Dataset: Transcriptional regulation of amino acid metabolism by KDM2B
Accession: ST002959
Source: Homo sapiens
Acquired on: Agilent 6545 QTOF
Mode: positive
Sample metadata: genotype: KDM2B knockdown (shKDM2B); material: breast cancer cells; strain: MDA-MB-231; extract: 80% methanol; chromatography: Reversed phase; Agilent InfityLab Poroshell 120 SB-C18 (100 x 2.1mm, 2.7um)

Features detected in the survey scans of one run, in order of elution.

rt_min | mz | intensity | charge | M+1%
16.07 | 273.2052 | 2.9e5 | - | -
16.07 | 344.3148 | 2.5e5 | - | -
16.08 | 335.2317 | 1.1e6 | - | -
16.08 | 303.2059 | 5.2e5 | - | -
16.08 | 281.2468 | 4.7e5 | 1 | 23
16.08 | 380.2901 | 2.2e5 | - | -
16.10 | 253.2263 | 1.3e6 | - | -
16.10 | 236.2000 | 3.1e5 | - | -
16.10 | 117.0909 | 2.6e5 | - | -
16.10 | 298.3097 | 1.6e5 | - | -
16.10 | 207.1737 | 1.5e5 | - | -
16.11 | 441.1322 | 1.2e6 | 1 | 30
16.11 | 327.2519 | 2.1e5 | - | -
16.11 | 602.4449 | 1.6e5 | - | -
16.11 | 211.1688 | 1.5e5 | - | -
16.12 | 299.3044 | 9.0e5 | - | -
16.12 | 362.2893 | 2.7e5 | - | -
16.14 | 290.2676 | 8.9e5 | - | -
16.16 | 237.2206 | 3.7e5 | - | -
16.16 | 273.2418 | 3.1e5 | - | -
16.16 | 366.2262 | 1.7e5 | - | -
16.18 | 364.2580 | 5.9e5 | 1 | 17
16.18 | 341.1824 | 5.1e5 | - | -
16.18 | 383.1265 | 2.2e5 | - | -
16.18 | 209.1892 | 1.5e5 | - | -
16.19 | 253.2154 | 9.2e5 | 1 | 19
16.19 | 278.1744 | 5.6e5 | - | -
16.19 | 257.2103 | 4.5e5 | - | -
16.19 | 372.3731 | 4.2e5 | - | -
16.19 | 390.2845 | 3.0e5 | - | -
16.19 | 373.2570 | 2.6e5 | - | -
16.19 | 402.3744 | 1.8e5 | - | -
16.20 | 537.1080 | 1.5e5 | - | -
16.21 | 411.1219 | 2.7e5 | 1 | 30
16.21 | 111.0804 | 2.0e5 | - | -
16.22 | 298.2731 | 7.9e5 | - | -
16.22 | 174.9877 | 2.1e5 | - | -
16.23 | 429.1119 | 6.8e5 | 1 | 33
16.23 | 241.2263 | 4.8e5 | - | -
16.23 | 306.2634 | 4.4e5 | - | -
16.25 | 236.0734 | 7.8e5 | - | -
16.26 | 267.2424 | 7.7e5 | - | -
16.26 | 199.1797 | 6.8e5 | - | -
16.26 | 348.2523 | 4.8e5 | - | -
16.27 | 257.2465 | 3.5e5 | - | -
16.28 | 273.2051 | 2.3e5 | - | -
16.29 | 117.0910 | 2.5e5 | - | -
16.30 | 339.3355 | 7.2e5 | - | -
16.30 | 519.1423 | 5.3e5 | 1 | 42
16.30 | 303.2305 | 2.2e5 | - | -
16.30 | 247.1686 | 1.9e5 | - | -
16.30 | 90.0916 | 1.7e5 | - | -
16.32 | 369.1245 | 5.8e5 | 1 | 27
16.32 | 235.2046 | 5.7e5 | - | -
16.32 | 386.1511 | 2.1e5 | - | -
16.32 | 265.1940 | 1.4e5 | - | -
16.32 | 264.2523 | 1.4e5 | - | -
16.33 | 287.2208 | 1.2e6 | - | -
16.33 | 111.1167 | 8.8e5 | - | -
16.33 | 356.3146 | 2.2e5 | - | -
16.34 | 295.2260 | 3.9e5 | - | -
16.34 | 468.3073 | 3.3e5 | 1 | 28
16.34 | 241.2157 | 2.8e5 | - | -
16.34 | 374.2886 | 1.6e5 | - | -
16.35 | 598.4499 | 4.2e5 | 1 | 46
16.35 | 431.4470 | 3.8e5 | - | -
16.36 | 498.3996 | 2.5e5 | 1 | 33
16.37 | 353.3511 | 5.9e5 | - | -
16.37 | 348.2737 | 1.4e5 | - | -
16.39 | 214.2159 | 7.8e5 | - | -
16.39 | 390.2844 | 2.3e5 | - | -
16.39 | 136.1117 | 2.2e5 | - | -
16.39 | 459.3937 | 2.2e5 | - | -
16.39 | 308.2789 | 2.2e5 | - | -
16.40 | 307.1894 | 3.9e5 | - | -
16.40 | 276.2156 | 3.1e5 | - | -
16.41 | 90.0916 | 1.7e5 | - | -
16.42 | 564.4274 | 2.5e5 | - | -
16.42 | 356.2780 | 1.8e5 | - | -
16.42 | 317.2096 | 1.7e5 | - | -
16.43 | 352.3045 | 5.0e5 | - | -
16.43 | 335.2782 | 1.4e5 | - | -
16.44 | 359.3144 | 2.4e5 | - | -
16.44 | 393.2262 | 1.9e5 | - | -
16.46 | 384.3456 | 7.2e5 | - | -
16.46 | 258.2417 | 6.1e5 | 1 | 16
16.46 | 403.2311 | 5.4e5 | - | -
16.46 | 136.0212 | 2.4e5 | - | -
16.47 | 297.2413 | 1.0e6 | - | -
16.47 | 314.2683 | 6.5e5 | - | -
16.47 | 330.2623 | 5.0e5 | - | -
16.47 | 311.2571 | 4.3e5 | - | -
16.47 | 342.2993 | 1.7e5 | - | -
16.48 | 396.3306 | 7.4e5 | 1 | 19
16.48 | 256.2263 | 2.1e5 | - | -
16.48 | 334.3096 | 1.8e5 | - | -
16.49 | 235.2047 | 1.0e6 | 1 | 17
16.49 | 531.4071 | 3.0e5 | - | -
16.49 | 293.2081 | 2.8e5 | - | -
16.49 | 217.1944 | 1.9e5 | - | -
16.50 | 257.2103 | 4.3e5 | - | -
16.50 | 485.1214 | 2.5e5 | 1 | 26
16.50 | 169.0854 | 2.5e5 | - | -
16.50 | 341.3040 | 1.9e5 | - | -
16.50 | 139.1112 | 1.5e5 | - | -
16.51 | 302.2679 | 8.4e5 | 1 | 23
16.51 | 440.3570 | 7.1e5 | - | -
16.51 | 330.2993 | 4.4e5 | - | -
16.51 | 239.1996 | 3.4e5 | - | -
16.52 | 263.2358 | 4.6e5 | - | -
16.52 | 309.3257 | 3.4e5 | - | -
16.52 | 301.2151 | 2.5e5 | - | -
16.52 | 329.2678 | 1.6e5 | - | -
16.52 | 321.2392 | 1.5e5 | - | -
16.54 | 442.4422 | 2.3e5 | - | -
16.54 | 320.2427 | 1.7e5 | - | -
16.54 | 197.1530 | 1.5e5 | - | -
16.54 | 134.0351 | 1.4e5 | - | -
16.55 | 484.3842 | 5.7e5 | 1 | 33
16.55 | 488.3571 | 1.6e5 | - | -
16.58 | 339.2056 | 4.4e5 | 1 | 30
16.58 | 328.2141 | 3.8e5 | - | -
16.58 | 528.4106 | 3.7e5 | 1 | 37
16.58 | 237.2206 | 2.5e5 | - | -
16.58 | 468.3072 | 2.4e5 | - | -
16.58 | 248.2579 | 1.5e5 | - | -
16.59 | 83.0859 | 2.3e5 | - | -
16.59 | 414.4205 | 1.8e5 | - | -
16.59 | 121.1010 | 1.7e5 | - | -
16.61 | 242.2109 | 1.0e6 | - | -
16.61 | 431.3824 | 9.9e5 | 1 | 33
16.61 | 226.1792 | 9.3e5 | - | -
16.61 | 209.1529 | 5.3e5 | 1 | 15
16.61 | 219.0466 | 5.0e5 | - | -
16.61 | 269.2467 | 3.8e5 | - | -
16.61 | 572.4339 | 3.6e5 | 1 | 30
16.61 | 193.1583 | 2.7e5 | - | -
16.61 | 117.0909 | 2.2e5 | - | -
16.61 | 208.1690 | 1.5e5 | - | -
16.62 | 505.1440 | 6.8e5 | 1 | 33
16.62 | 235.1687 | 3.6e5 | - | -
16.62 | 173.1319 | 3.0e5 | - | -
16.62 | 211.1688 | 2.7e5 | - | -
16.62 | 259.1897 | 2.6e5 | - | -
16.62 | 371.1000 | 2.5e5 | - | -
16.62 | 127.0731 | 1.7e5 | - | -
16.62 | 324.3073 | 1.5e5 | - | -
16.63 | 243.1946 | 7.5e5 | - | -
16.63 | 198.1848 | 3.9e5 | - | -
16.63 | 298.2731 | 2.6e5 | - | -
16.63 | 111.0804 | 2.6e5 | - | -
16.63 | 374.3437 | 1.8e5 | - | -
16.63 | 459.4148 | 1.7e5 | - | -
16.63 | 181.1583 | 1.7e5 | - | -
16.63 | 200.2001 | 1.5e5 | - | -
16.64 | 95.0857 | 4.0e5 | - | -
16.64 | 272.2574 | 1.6e5 | - | -
16.65 | 390.2845 | 1.3e6 | - | -
16.65 | 205.9871 | 8.4e5 | - | -
16.65 | 358.3666 | 4.6e5 | - | -
16.65 | 329.2102 | 3.3e5 | - | -
16.65 | 315.1735 | 2.0e5 | - | -
16.65 | 616.4615 | 1.9e5 | - | -
16.66 | 386.3257 | 3.6e5 | - | -
16.66 | 221.1892 | 3.1e5 | - | -
16.66 | 660.4875 | 1.5e5 | - | -
16.68 | 312.3615 | 2.7e5 | - | -
16.68 | 494.3221 | 2.3e5 | - | -
16.69 | 327.2631 | 2.3e5 | - | -
16.70 | 325.3203 | 6.1e5 | 1 | 17
16.70 | 139.1113 | 1.7e5 | - | -
16.71 | 399.3463 | 2.4e5 | - | -
16.71 | 395.4039 | 1.8e5 | - | -
16.72 | 174.9878 | 1.8e5 | - | -
16.72 | 301.2364 | 1.5e5 | - | -
16.73 | 288.2524 | 1.3e6 | 1 | 15
16.73 | 253.2150 | 1.1e6 | - | -
16.73 | 225.2207 | 6.4e5 | - | -
16.73 | 293.2078 | 2.8e5 | - | -
16.75 | 316.2833 | 1.3e6 | - | -
16.75 | 396.2407 | 9.0e5 | 1 | 20
16.75 | 314.2683 | 7.1e5 | - | -
16.75 | 656.4932 | 3.2e5 | 1 | 30
16.75 | 118.0861 | 2.5e5 | - | -
16.76 | 160.9528 | 1.5e5 | - | -
16.77 | 255.2312 | 1.1e6 | 1 | 17
16.77 | 556.4400 | 4.8e5 | 1 | 36
16.77 | 402.3748 | 4.2e5 | - | -
16.77 | 370.3307 | 2.5e5 | - | -
16.77 | 324.2890 | 2.1e5 | - | -
16.77 | 113.0596 | 1.9e5 | - | -
16.77 | 239.2364 | 1.8e5 | - | -
16.77 | 273.2419 | 1.4e5 | - | -
16.78 | 223.2052 | 5.8e5 | 1 | 17
16.78 | 327.3361 | 4.8e5 | - | -
16.79 | 308.2940 | 1.9e5 | - | -
16.80 | 298.2732 | 3.1e5 | - | -
16.80 | 290.1586 | 1.6e5 | - | -
16.81 | 339.2058 | 9.1e5 | 1 | 25
16.81 | 272.2573 | 4.1e5 | 1 | 27
16.81 | 358.3303 | 1.5e5 | - | -
16.83 | 316.3107 | 4.6e5 | - | -
16.83 | 241.2263 | 3.7e5 | - | -
16.83 | 293.1738 | 2.2e5 | - | -
16.84 | 420.1530 | 1.8e5 | - | -
16.84 | 211.1797 | 1.7e5 | - | -
16.85 | 288.1951 | 3.4e5 | - | -
16.85 | 117.1022 | 3.3e5 | - | -
16.85 | 169.0855 | 2.5e5 | - | -
16.85 | 227.2110 | 1.7e5 | - | -
16.85 | 351.3250 | 1.5e5 | - | -
16.86 | 135.0802 | 4.5e5 | - | -
16.86 | 400.1671 | 4.3e5 | - | -
16.86 | 373.3498 | 1.8e5 | - | -
16.86 | 716.4348 | 1.8e5 | - | -
16.87 | 383.1390 | 1.3e6 | 1 | 24
16.87 | 442.4511 | 3.6e5 | - | -
16.87 | 118.1227 | 2.0e5 | - | -
16.87 | 463.1289 | 1.8e5 | - | -
16.87 | 428.1968 | 1.7e5 | - | -
16.87 | 352.2686 | 1.4e5 | - | -
16.88 | 372.2400 | 2.6e5 | - | -
16.88 | 480.1550 | 2.4e5 | 1 | 42
16.88 | 180.0505 | 1.9e5 | - | -
16.88 | 292.2834 | 1.7e5 | - | -
16.88 | 278.2680 | 1.6e5 | - | -
16.90 | 179.0631 | 1.0e6 | - | -
16.90 | 261.2417 | 2.3e5 | - | -
16.90 | 324.3073 | 2.2e5 | - | -
16.90 | 374.3437 | 2.1e5 | - | -
16.91 | 367.3670 | 5.1e5 | 1 | 29
16.91 | 400.3777 | 2.4e5 | - | -
16.91 | 174.9877 | 2.2e5 | - | -
16.92 | 143.1064 | 1.6e5 | - | -
16.93 | 356.3703 | 3.6e5 | - | -
16.93 | 130.9873 | 3.4e5 | - | -
16.93 | 532.4388 | 2.5e5 | - | -
16.93 | 410.3891 | 2.2e5 | - | -
16.93 | 211.1690 | 1.7e5 | - | -
16.93 | 287.2397 | 1.6e5 | - | -
16.93 | 564.1275 | 1.6e5 | - | -
16.93 | 197.1531 | 1.6e5 | - | -
16.93 | 129.0908 | 1.5e5 | - | -
16.94 | 177.9800 | 7.4e5 | - | -
16.94 | 278.8875 | 2.8e5 | - | -
16.94 | 262.9153 | 1.4e5 | - | -
16.95 | 129.9795 | 4.2e5 | - | -
16.95 | 139.0751 | 1.7e5 | - | -
16.95 | 426.4119 | 1.5e5 | - | -
16.95 | 160.9528 | 1.5e5 | - | -
16.95 | 311.1845 | 1.5e5 | - | -
16.96 | 360.3215 | 1.3e6 | 1 | 28
16.96 | 326.2681 | 6.1e5 | 1 | 27
16.96 | 328.3200 | 4.8e5 | - | -
16.96 | 253.2516 | 4.7e5 | - | -
16.96 | 636.5924 | 3.2e5 | 1 | 54
16.96 | 183.1010 | 2.8e5 | - | -
16.96 | 438.2650 | 2.7e5 | 1 | 37
16.96 | 343.2825 | 1.7e5 | - | -
16.98 | 311.2937 | 8.0e5 | - | -
16.98 | 366.3211 | 5.3e5 | - | -
16.98 | 458.3244 | 4.8e5 | 1 | 36
16.98 | 502.2925 | 3.6e5 | 1 | 38
16.99 | 733.7417 | 1.3e6 | 1 | 30
16.99 | 321.3147 | 6.1e5 | 1 | 28
17.00 | 265.2517 | 2.8e5 | - | -
17.00 | 396.4025 | 1.8e5 | - | -
17.00 | 397.4139 | 1.4e5 | - | -
17.01 | 253.2151 | 1.3e6 | 1 | 13
17.01 | 410.3468 | 8.2e5 | - | -
17.01 | 272.2573 | 6.8e5 | - | -
17.01 | 381.3828 | 5.2e5 | 1 | 28
17.01 | 324.2516 | 4.2e5 | - | -
17.01 | 369.3823 | 3.5e5 | - | -
17.01 | 586.3980 | 2.6e5 | 1 | 40
17.01 | 373.3657 | 2.3e5 | - | -
17.01 | 143.9586 | 2.0e5 | - | -
17.01 | 544.3395 | 1.9e5 | - | -
17.01 | 346.2576 | 1.8e5 | - | -
17.01 | 393.3197 | 1.7e5 | - | -
17.01 | 450.3566 | 1.5e5 | - | -
17.02 | 438.4124 | 5.2e5 | - | -
17.02 | 962.6317 | 2.8e5 | 1 | 65
17.02 | 458.4380 | 2.5e5 | - | -
17.02 | 163.1325 | 2.3e5 | - | -
17.02 | 323.2563 | 1.8e5 | - | -
17.03 | 454.3737 | 8.0e5 | - | -
17.03 | 416.3909 | 6.5e5 | 1 | 30
17.03 | 298.2732 | 6.2e5 | - | -
17.03 | 130.1588 | 6.0e5 | - | -
17.03 | 370.2941 | 3.9e5 | - | -
17.03 | 227.1997 | 2.0e5 | - | -
17.03 | 109.0648 | 1.8e5 | - | -
17.05 | 318.2990 | 1.2e6 | 1 | 21
17.05 | 199.1797 | 7.8e5 | - | -
17.05 | 269.2467 | 4.2e5 | - | -
17.05 | 587.5467 | 1.7e5 | - | -
17.05 | 146.9736 | 1.5e5 | - | -
17.06 | 498.3996 | 6.1e5 | 1 | 32
17.06 | 153.0051 | 2.7e5 | - | -
17.06 | 367.2951 | 1.8e5 | - | -
17.06 | 335.1647 | 1.7e5 | - | -
17.06 | 292.2097 | 1.5e5 | - | -
17.07 | 380.1970 | 1.3e6 | - | -
17.07 | 330.2088 | 8.3e5 | - | -
17.07 | 436.2605 | 5.2e5 | - | -
17.07 | 395.3994 | 3.8e5 | - | -
17.07 | 283.0719 | 3.8e5 | - | -
17.07 | 416.2666 | 3.0e5 | - | -
17.07 | 309.2526 | 2.1e5 | - | -
17.08 | 381.2962 | 9.1e5 | 1 | 21
17.08 | 422.2893 | 5.9e5 | 1 | 18
17.08 | 542.4244 | 5.9e5 | 1 | 34
17.08 | 414.3214 | 4.0e5 | - | -
17.08 | 405.2626 | 2.9e5 | - | -
17.08 | 334.2943 | 2.7e5 | - | -
17.08 | 714.5358 | 2.2e5 | 1 | 52
17.08 | 160.9528 | 1.7e5 | - | -
17.08 | 404.3716 | 1.7e5 | - | -
17.08 | 346.3309 | 1.5e5 | - | -
17.09 | 368.3152 | 3.8e5 | - | -
17.09 | 647.6441 | 2.4e5 | - | -
17.09 | 301.2729 | 2.0e5 | - | -
17.09 | 296.2209 | 2.0e5 | - | -
17.09 | 332.1188 | 1.5e5 | - | -
17.10 | 630.4782 | 5.4e5 | 1 | 28
17.10 | 402.3377 | 4.2e5 | - | -
17.10 | 424.3050 | 2.1e5 | - | -
17.10 | 439.4141 | 1.9e5 | - | -
17.11 | 267.2673 | 6.4e5 | 1 | 25
17.11 | 458.3472 | 3.8e5 | - | -
17.11 | 407.2782 | 3.4e5 | - | -
17.11 | 167.1063 | 1.8e5 | - | -
17.11 | 572.5323 | 1.7e5 | - | -
17.13 | 614.4830 | 7.8e5 | 1 | 34
17.13 | 704.7086 | 3.0e5 | 1 | 45
17.13 | 117.0910 | 2.5e5 | - | -
17.14 | 341.3037 | 1.1e6 | 1 | 23
17.14 | 502.3721 | 4.0e5 | 1 | 29
17.14 | 674.5044 | 3.2e5 | - | -
17.14 | 386.3618 | 1.7e5 | - | -
17.15 | 295.2739 | 1.1e6 | 1 | 19
17.15 | 323.2932 | 2.5e5 | - | -
17.15 | 118.0861 | 2.5e5 | - | -
17.15 | 151.1114 | 1.9e5 | - | -
17.16 | 326.3049 | 5.1e5 | - | -
17.16 | 590.4253 | 3.7e5 | 1 | 41
17.16 | 118.1226 | 3.5e5 | - | -
17.16 | 517.3072 | 2.6e5 | - | -
17.16 | 275.1634 | 2.0e5 | - | -
17.17 | 358.3309 | 3.8e5 | - | -
17.17 | 534.3326 | 3.3e5 | - | -
17.17 | 321.2395 | 1.7e5 | - | -
17.17 | 123.9825 | 1.6e5 | - | -
17.17 | 311.1843 | 1.4e5 | - | -
17.18 | 320.2786 | 3.8e5 | - | -
17.18 | 634.4510 | 3.2e5 | 1 | 61
17.18 | 117.1022 | 2.7e5 | - | -
17.18 | 678.4764 | 2.2e5 | - | -
17.18 | 327.2521 | 1.5e5 | - | -
17.18 | 262.1643 | 1.5e5 | - | -
17.18 | 298.3099 | 1.5e5 | - | -
17.20 | 303.2522 | 4.5e5 | - | -
17.20 | 422.3240 | 1.9e5 | - | -
17.20 | 506.4207 | 1.6e5 | - | -
17.21 | 250.0857 | 1.1e6 | - | -
17.21 | 454.4243 | 5.5e5 | - | -
17.21 | 362.2104 | 4.8e5 | - | -
17.21 | 440.2657 | 3.7e5 | - | -
17.21 | 407.2674 | 3.5e5 | - | -
17.21 | 460.2919 | 2.3e5 | - | -
17.21 | 232.0750 | 2.1e5 | - | -
17.21 | 466.3785 | 1.5e5 | - | -
17.22 | 468.4576 | 2.9e5 | 1 | 34
17.22 | 722.5033 | 1.9e5 | - | -
17.22 | 186.0037 | 1.8e5 | - | -
17.22 | 468.3526 | 1.7e5 | - | -
17.22 | 286.2450 | 1.5e5 | - | -
17.22 | 239.2363 | 1.5e5 | - | -
17.22 | 370.4034 | 1.4e5 | - | -
17.23 | 492.4045 | 7.6e5 | 1 | 39
17.23 | 426.3934 | 4.1e5 | - | -
17.23 | 399.3577 | 3.5e5 | 1 | 40
17.23 | 512.4735 | 2.1e5 | - | -
17.23 | 766.5306 | 1.4e5 | - | -
17.25 | 293.1737 | 2.9e5 | - | -
17.25 | 169.0855 | 2.7e5 | - | -
17.25 | 600.4126 | 2.6e5 | - | -
17.25 | 139.1114 | 1.7e5 | - | -
17.25 | 183.1375 | 1.5e5 | - | -
17.26 | 395.3986 | 3.5e5 | - | -
17.26 | 509.4222 | 1.5e5 | - | -
17.28 | 367.1317 | 5.6e5 | - | -
17.28 | 167.1540 | 1.7e5 | - | -
17.28 | 312.9144 | 1.6e5 | - | -
17.28 | 482.3683 | 1.6e5 | - | -
17.29 | 281.2469 | 8.7e5 | - | -
17.29 | 344.3147 | 3.7e5 | - | -
17.29 | 380.3360 | 3.4e5 | - | -
17.29 | 336.3097 | 2.4e5 | - | -
